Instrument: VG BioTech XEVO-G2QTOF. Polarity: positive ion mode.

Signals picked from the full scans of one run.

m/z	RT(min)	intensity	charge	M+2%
140.106	1.40	7.7e1	-	-
163.031	2.15	1.9e2	-	-
163.038	2.16	6.3e2	1	-
145.026	2.40	8.9e1	-	-
163.039	2.41	4.6e2	-	-
163.039	2.66	6.0e2	-	-
297.075	2.73	2.4e2	-	-
139.037	2.75	4.8e1	-	-
691.187	2.84	4.8e2	-	-
448.112	2.90	1.9e2	-	-
163.040	2.91	5.8e1	-	-
692.206	2.93	9.5e1	-	-
163.038	3.10	5.5e2	-	-
355.098	3.10	3.9e1	-	-
117.032	3.38	2.2e2	-	-
163.039	3.42	1.4e3	1	-
207.136	3.48	5.1e2	-	-
123.079	3.48	2.8e2	-	-
649.215	3.93	1.5e3	-	-
631.203	3.93	3.3e2	-	-
651.205	3.93	8.1e1	-	-
177.055	4.20	1.5e3	1	-
145.029	4.21	2.0e2	-	-
509.186	4.84	6.7e2	-	-
122.026	4.87	3.8e2	-	-
491.164	4.87	1.2e2	-	-
649.217	4.90	2.1e3	1	-
648.214	4.90	9.8e2	-	-
491.173	5.03	1.1e2	-	-
463.176	5.04	4.2e1	-	-
509.184	5.06	2.8e2	1	-
510.180	5.17	1.8e2	-	-
509.183	5.18	6.3e2	-	-
493.193	5.24	2.0e2	-	-
475.170	5.25	1.9e2	-	-
465.190	5.25	5.1e1	-	-
467.180	5.29	1.5e2	1	-
511.202	5.30	8.9e2	-	-
527.196	5.48	2.5e2	-	-
509.185	5.49	1.5e2	-	-
528.209	5.49	6.1e1	-	-
545.205	5.50	2.5e2	-	-
481.182	5.57	9.7e1	-	-
509.174	5.58	1.9e2	-	-
509.184	5.70	4.9e2	1	-
527.202	5.71	3.3e2	-	-
491.180	5.71	7.7e1	-	-
159.082	5.71	5.1e1	-	-
509.165	5.72	1.3e2	-	-
510.175	5.72	1.2e2	-	-
463.170	5.72	9.1e1	-	-
529.210	5.81	1.7e3	1	-
1022.435	5.81	9.1e1	-	-
1041.383	5.81	8.6e1	-	-
1021.391	5.83	4.1e2	1	20
1039.395	5.83	3.5e2	-	-
465.199	5.83	1.4e2	-	-
609.160	5.83	1.0e2	-	-
1137.368	5.84	1.5e3	1	32
1041.445	5.88	3.9e1	-	-
485.205	5.89	4.1e1	-	-
475.164	6.62	5.7e1	-	-
493.185	6.63	1.0e3	-	-
171.078	6.63	6.4e1	-	-
431.181	6.63	7.7e1	-	-
149.932	11.82	2.0e2	-	-
106.903	11.82	1.1e2	-	-
142.121	11.91	2.8e2	-	-
147.932	12.01	1.5e2	-	-
108.906	12.11	9.9e1	-	-
106.905	12.23	8.1e1	-	-
147.930	12.31	1.6e2	-	-
106.902	12.33	5.5e1	-	-
149.928	12.43	1.7e2	-	-
147.926	12.45	8.9e1	-	-
147.932	12.50	2.0e2	-	-
149.932	12.54	1.6e2	-	-
108.904	12.67	6.1e1	-	-
97.967	13.23	7.3e1	-	-
113.962	13.35	4.9e1	-	-
